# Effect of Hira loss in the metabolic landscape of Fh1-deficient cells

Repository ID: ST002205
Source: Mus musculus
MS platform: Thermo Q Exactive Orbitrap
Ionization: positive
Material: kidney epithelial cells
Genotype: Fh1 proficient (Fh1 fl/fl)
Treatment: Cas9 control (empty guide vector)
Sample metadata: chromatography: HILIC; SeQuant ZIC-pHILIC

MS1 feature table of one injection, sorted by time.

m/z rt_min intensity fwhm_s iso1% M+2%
427.154 8.38 2.4e5 22 - -
383.203 8.40 5.8e5 30 - -
385.196 8.40 4.3e5 14 - -
212.127 8.40 3.5e5 34 - -
109.076 8.40 3.5e5 43 - -
176.092 8.40 2.7e5 23 - -
245.149 8.40 2.5e5 10 - -
445.195 8.40 2.3e5 14 - -
187.097 8.42 2.3e5 23 - -
194.117 8.44 1.8e6 77 - -
216.066 8.44 9.9e5 30 - -
129.066 8.44 7.5e5 58 - -
286.139 8.44 3.1e5 22 - -
128.082 8.44 3.0e5 19 - -
407.206 8.44 2.7e5 5 - -
276.106 8.44 2.7e5 15 - -
596.091 8.44 2.6e5 7 - -
222.170 8.44 2.5e5 15 - -
180.086 8.46 7.8e5 39 - -
518.113 8.46 5.1e5 16 - -
439.210 8.46 4.8e5 12 - -
244.078 8.46 2.5e5 18 - -
388.253 8.46 2.5e5 29 - -
213.112 8.46 2.3e5 10 - -
275.134 8.48 2.0e6 17 16 -
550.708 8.48 5.5e5 29 - -
168.113 8.48 4.5e5 61 - -
344.227 8.48 3.4e5 7 - -
340.122 8.48 3.2e5 8 - -
307.025 8.48 3.1e5 10 - -
236.073 8.50 2.8e6 37 - -
88.076 8.50 1.7e6 13 - -
344.090 8.50 9.5e5 12 - -
146.081 8.50 6.5e5 15 - -
162.043 8.50 2.4e5 5 - -
107.090 8.50 2.4e5 16 - -
275.103 8.52 2.1e6 38 - -
657.253 8.52 7.4e5 34 - -
148.097 8.54 1.1e6 13 - -
339.620 8.54 7.3e5 22 - -
385.128 8.54 5.8e5 17 - -
212.117 8.54 3.5e5 9 - -
224.185 8.54 2.8e5 9 - -
813.275 8.54 2.6e5 8 - -
447.690 8.54 2.4e5 9 - -
162.076 8.56 6.3e5 95 - -
596.215 8.56 5.9e5 13 - -
390.105 8.56 3.8e5 18 - -
89.071 8.56 3.4e5 9 - -
201.160 8.56 3.2e5 8 - -
185.092 8.56 3.2e5 20 - -
237.075 8.56 3.0e5 7 - -
602.188 8.58 2.3e6 25 21 -
212.081 8.58 1.4e6 30 - -
168.076 8.58 5.5e5 10 - -
259.092 8.58 3.6e5 10 - -
178.122 8.58 3.3e5 17 - -
160.097 8.60 1.1e6 79 - -
193.095 8.60 6.9e5 30 - -
331.152 8.62 2.5e6 16 - -
88.076 8.62 1.3e6 5 - -
203.052 8.62 7.5e5 30 - -
252.048 8.62 5.0e5 37 - -
394.188 8.62 4.6e5 13 - -
615.260 8.62 3.3e5 12 - -
129.102 8.62 3.3e5 18 - -
488.177 8.63 1.1e6 20 - -
231.133 8.63 7.3e5 65 - -
380.173 8.63 7.1e5 17 - -
438.178 8.63 7.1e5 9 - -
448.062 8.63 6.7e5 12 - -
422.183 8.63 5.9e5 31 - -
196.080 8.63 5.3e5 66 - -
421.199 8.63 4.0e5 9 - -
161.092 8.65 2.2e6 16 - -
308.114 8.65 1.6e6 13 - -
391.101 8.65 1.5e6 22 - -
502.275 8.65 1.1e6 16 35 -
121.062 8.65 1.0e6 13 - -
400.143 8.65 5.6e5 18 - -
601.192 8.65 5.4e5 17 - -
307.118 8.65 4.0e5 12 - -
359.181 8.65 3.9e5 12 - -
448.163 8.65 3.6e5 18 - -
280.121 8.65 3.4e5 15 - -
300.201 8.65 3.0e5 10 - -
212.111 8.67 7.6e5 46 - -
84.044 8.67 7.2e5 15 - -
196.073 8.67 4.0e5 10 - -
422.125 8.67 3.7e5 10 - -
213.094 8.69 2.6e6 48 - -
276.191 8.69 2.5e6 13 - -
385.153 8.69 1.0e6 14 - -
133.061 8.69 6.2e5 12 - -
506.205 8.69 6.2e5 15 - -
236.081 8.69 4.8e5 29 - -
215.102 8.69 4.7e5 69 - -
487.279 8.69 4.2e5 14 - -
130.086 8.69 3.8e5 9 - -
97.040 8.69 3.1e5 18 - -
